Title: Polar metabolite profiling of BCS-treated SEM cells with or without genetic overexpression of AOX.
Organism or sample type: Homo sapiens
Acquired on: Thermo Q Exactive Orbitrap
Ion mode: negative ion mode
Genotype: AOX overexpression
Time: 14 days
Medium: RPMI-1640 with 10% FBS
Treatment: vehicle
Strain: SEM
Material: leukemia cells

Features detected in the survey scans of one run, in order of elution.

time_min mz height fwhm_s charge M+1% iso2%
3.05 198.990 3.8e5 20 - - -
3.05 533.991 3.2e5 28 - - -
3.05 179.003 2.2e5 27 - - -
3.05 145.051 1.4e5 77 - - -
3.05 96.970 1.3e5 18 - - -
3.05 133.087 1.3e5 21 - - -
3.05 150.998 1.1e5 44 - - -
3.05 151.000 1.0e5 34 - - -
3.05 339.029 9.8e4 17 - - -
3.05 443.934 9.5e4 20 - - -
3.05 183.102 8.1e4 11 - - -
3.05 221.082 6.7e4 9 - - -
3.05 212.002 6.6e4 21 - - -
3.05 284.956 6.5e4 6 - - -
3.07 122.995 4.3e5 63 - - -
3.07 407.001 3.5e5 24 - - -
3.07 148.989 2.4e5 9 - - -
3.07 199.982 1.9e5 17 - - -
3.07 187.098 1.1e5 29 - - -
3.07 522.853 9.1e4 20 - - -
3.07 133.017 7.9e4 15 - - -
3.07 103.040 7.4e4 36 - - -
3.09 521.991 4.9e5 20 - - -
3.10 149.000 2.9e5 27 - - -
3.10 149.994 2.9e5 62 - - -
3.10 147.030 2.2e5 100 - - -
3.10 491.883 1.8e5 25 - - -
3.10 348.978 1.5e5 12 - - -
3.10 261.149 1.1e5 20 - - -
3.10 346.980 1.1e5 12 1 14 -
3.10 371.017 1.1e5 17 - - -
3.10 121.041 1.1e5 14 - - -
3.10 141.092 1.0e5 11 - - -
3.10 155.071 1.0e5 8 - - -
3.10 220.147 6.2e4 9 - - -
3.12 370.972 8.0e4 12 - - -
3.12 397.947 9.7e5 25 - - -
3.12 490.881 9.2e5 39 - - -
3.12 399.943 1.3e5 21 - - -
3.12 742.955 1.3e5 24 - - -
3.12 209.057 1.3e5 11 - - -
3.12 137.024 1.0e5 11 - - -
3.12 129.030 9.1e4 15 - - -
3.12 171.998 7.7e4 9 - - -
3.15 129.019 1.3e6 14 - - -
3.15 492.876 1.9e5 29 - - -
3.15 298.003 1.9e5 21 - - -
3.15 224.986 1.7e5 52 - - -
3.15 415.007 1.5e5 20 - - -
3.15 522.994 9.9e4 21 - - -
3.15 452.967 9.6e4 5 - - -
3.15 135.971 8.6e4 20 - - -
3.15 169.098 7.2e4 8 - - -
3.15 422.943 6.2e4 29 - - -
3.17 123.008 2.3e5 14 - - -
3.17 95.980 1.6e5 72 - - -
3.17 162.993 1.5e5 38 - - -
3.17 440.954 1.3e5 39 - - -
3.17 117.056 9.2e4 23 - - -
3.20 178.984 4.8e5 9 - - -
3.20 186.114 3.4e5 26 - - -
3.20 110.025 1.6e5 96 - - -
3.20 170.001 1.5e5 16 - - -
3.20 262.974 9.5e4 6 - - -
3.20 254.013 7.8e4 12 - - -
3.22 480.891 2.2e5 17 - - -
3.22 482.887 8.6e4 5 - - -
3.25 256.046 6.6e5 23 1 11 -
3.25 154.984 3.1e5 8 - - -
3.25 383.975 1.6e5 15 - - -
3.25 179.006 1.2e5 18 - - -
3.25 182.975 9.3e4 8 - - -
3.25 114.019 8.8e4 9 - - -
3.25 380.984 8.1e4 18 - - -
3.25 227.129 6.2e4 6 - - -
3.27 183.983 1.4e5 12 - - -
3.27 163.113 1.0e5 56 - - -
3.27 322.969 9.7e4 6 - - -
3.27 257.030 9.7e4 6 - - -
3.27 106.995 7.4e4 8 - - -
3.29 672.910 1.1e5 18 - - -
3.29 411.005 1.0e5 16 - - -
3.30 382.973 1.2e6 24 - - -
3.30 321.965 7.3e5 14 - - -
3.30 166.054 4.6e5 115 - - -
3.30 99.009 3.4e5 13 - - -
3.30 186.004 3.2e5 10 - - -
3.30 148.023 2.5e5 66 - - -
3.30 204.981 2.2e5 15 - - -
3.30 96.999 1.3e5 9 - - -
3.30 368.973 1.2e5 4 - - -
3.30 133.017 1.0e5 6 - - -
3.30 249.170 1.0e5 10 - - -
3.30 277.975 9.6e4 10 - - -
3.30 163.062 9.4e4 6 - - -
3.30 337.980 9.1e4 13 - - -
3.30 221.082 8.7e4 3 - - -
3.30 118.041 8.0e4 7 - - -
3.30 288.015 7.9e4 16 - - -
3.30 228.205 7.6e4 5 - - -
